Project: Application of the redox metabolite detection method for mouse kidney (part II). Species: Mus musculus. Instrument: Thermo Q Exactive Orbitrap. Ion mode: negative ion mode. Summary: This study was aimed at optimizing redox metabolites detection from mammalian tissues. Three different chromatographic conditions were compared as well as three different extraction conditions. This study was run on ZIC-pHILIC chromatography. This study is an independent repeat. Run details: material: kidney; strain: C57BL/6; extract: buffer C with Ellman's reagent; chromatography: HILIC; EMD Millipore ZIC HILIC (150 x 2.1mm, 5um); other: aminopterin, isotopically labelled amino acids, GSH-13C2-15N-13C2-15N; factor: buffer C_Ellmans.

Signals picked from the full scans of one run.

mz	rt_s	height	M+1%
143.046	421	1.7e5	-
214.970	421	1.2e5	-
298.093	421	1.2e5	8
78.959	421	1.1e5	-
285.998	422	4.7e5	8
395.079	422	1.9e5	-
128.072	422	1.7e5	-
141.092	422	9.7e4	-
172.106	422	9.5e4	-
168.078	424	1.1e6	9
393.084	424	5.1e5	-
460.901	424	2.4e5	-
242.008	425	1.2e5	-
105.019	425	5.8e5	-
317.975	425	5.3e5	11
175.072	425	4.4e5	-
376.046	427	9.2e5	-
172.958	427	3.5e5	-
302.161	427	3.3e5	15
122.086	427	2.4e5	-
215.093	427	1.8e5	-
132.067	427	1.8e5	-
308.081	427	1.7e5	-
159.066	427	1.2e5	-
633.178	427	1.1e5	-
237.041	428	9.4e4	-
177.041	428	3.4e5	-
96.977	428	2.9e5	-
265.025	428	2.5e5	11
254.034	428	1.3e5	-
174.077	428	1.1e5	-
261.062	430	3.2e5	-
112.988	430	3.2e5	-
198.954	430	9.6e4	-
152.981	430	9.5e4	-
229.959	431	4.3e5	-
185.969	431	2.0e5	-
338.110	431	1.1e5	-
242.080	433	7.1e5	10
350.959	433	2.5e5	12
349.151	433	2.4e5	22
174.072	433	1.9e5	-
344.986	433	9.5e4	-
144.976	434	1.8e5	-
156.943	434	1.0e5	-
787.163	434	9.7e4	-
392.574	435	4.2e5	-
87.131	436	1.9e5	-
87.129	436	1.5e5	-
274.130	436	1.1e5	-
455.098	438	7.6e5	20
806.137	438	3.8e5	30
447.018	438	3.1e5	18
442.557	438	1.6e5	39
437.087	438	1.6e5	37
302.055	438	1.5e5	-
305.032	438	1.4e5	-
410.564	438	1.4e5	33
293.702	440	9.4e5	8
883.126	440	6.9e5	35
179.056	440	6.2e5	-
219.032	440	3.4e5	-
381.032	440	1.9e5	-
212.024	440	1.4e5	-
441.558	441	1.2e6	47
458.903	441	4.2e5	-
227.045	441	3.1e5	-
330.047	441	2.2e5	-
297.047	441	2.1e5	-
208.993	441	1.5e5	-
684.130	441	1.2e5	-
255.032	441	1.2e5	-
304.981	441	1.2e5	-
170.997	441	1.1e5	-
195.571	443	4.0e5	17
294.036	443	3.4e5	42
204.030	443	3.2e5	11
300.040	443	2.4e5	-
265.074	443	1.9e5	-
120.070	443	1.5e5	-
150.564	443	1.3e5	-
367.999	443	1.1e5	-
398.058	443	1.1e5	-
373.530	443	9.6e4	-
131.046	444	2.5e5	-
367.988	444	2.2e5	19
275.002	444	2.1e5	-
267.109	444	1.2e5	-
342.979	444	1.2e5	9
366.997	446	8.1e5	-
405.066	446	4.7e5	16
88.040	446	4.6e5	-
277.527	446	2.2e5	24
127.999	446	1.7e5	-
217.108	446	1.7e5	-
587.100	446	1.5e5	-
130.015	447	5.5e5	-
162.041	447	3.0e5	-
149.046	447	2.7e5	-
323.102	447	2.6e5	-
351.074	447	1.6e5	-
432.085	447	1.5e5	-
233.030	447	1.1e5	-
151.061	449	1.2e6	-
341.975	449	8.5e5	-
302.136	449	7.2e5	-
586.097	449	7.0e5	-
157.087	449	2.9e5	-
177.033	449	2.5e5	-
202.049	449	2.4e5	-
576.051	449	1.4e5	-
292.544	450	4.2e5	20
98.490	452	1.2e5	-
197.995	452	1.1e5	-
382.063	452	1.0e5	-
169.087	452	9.7e4	-
283.068	453	7.1e5	-
76.970	453	5.6e5	-
187.109	453	4.8e5	-
190.094	453	4.7e5	-
218.031	453	2.9e5	-
566.041	453	1.7e5	-
169.850	453	1.5e5	-
283.953	455	6.5e5	9
80.917	455	3.4e5	-
339.835	455	2.2e5	-
122.968	455	2.1e5	-
159.066	455	1.4e5	-
167.852	455	1.1e5	-
100.986	456	1.3e6	-
130.015	456	7.3e5	-
103.004	456	6.1e5	-
78.919	456	4.1e5	-
341.833	456	3.1e5	-
169.992	456	2.5e5	-
185.082	456	2.1e5	-
138.986	456	2.0e5	-
306.985	456	1.4e5	-
141.092	456	1.4e5	-
426.938	456	1.0e5	-
343.831	456	1.0e5	-
281.955	458	6.2e5	-
88.004	458	5.9e5	-
400.155	458	1.5e5	-
216.099	458	1.2e5	-
411.970	458	1.2e5	-
252.935	458	1.1e5	-
271.960	458	1.0e5	-
80.917	459	4.6e5	-
273.029	459	1.8e5	-
217.119	459	1.8e5	-
302.007	459	1.7e5	-
300.009	459	1.6e5	-
254.933	459	1.4e5	-
273.146	459	1.1e5	-
269.962	459	1.1e5	-
395.995	461	1.1e6	15
78.919	461	4.5e5	-
295.885	461	3.1e5	-
377.011	461	3.1e5	-
133.014	461	2.5e5	-
297.883	461	2.5e5	-
453.939	461	2.4e5	19
417.977	461	1.9e5	-
771.019	461	1.8e5	38
111.020	461	1.1e5	-
347.135	461	1.1e5	29
749.037	462	4.3e5	-
228.088	462	1.5e5	-
140.919	462	1.4e5	-
793.000	462	1.2e5	-
132.030	462	1.0e5	-
191.039	462	9.6e4	-
751.035	462	9.5e4	-
141.067	464	3.7e5	-
123.902	464	3.3e5	-
163.017	464	1.8e5	-
344.976	464	1.3e5	-
418.184	464	1.2e5	-
178.815	464	1.2e5	-
564.025	464	1.0e5	-
300.120	464	9.4e4	-
362.987	465	1.0e5	-
265.011	465	1.1e6	-
359.049	465	5.8e5	14
277.086	465	4.8e5	-
186.502	465	3.4e5	-
127.002	465	2.3e5	-
240.051	465	1.6e5	-
142.917	465	1.5e5	-
125.900	465	1.4e5	-
377.059	465	1.3e5	-
750.040	465	1.3e5	-
237.034	465	1.2e5	-
143.046	465	1.2e5	-
205.044	465	9.5e4	-
560.028	466	1.3e5	11
249.034	467	8.7e5	-
285.017	467	4.9e5	-
542.040	467	3.5e5	25
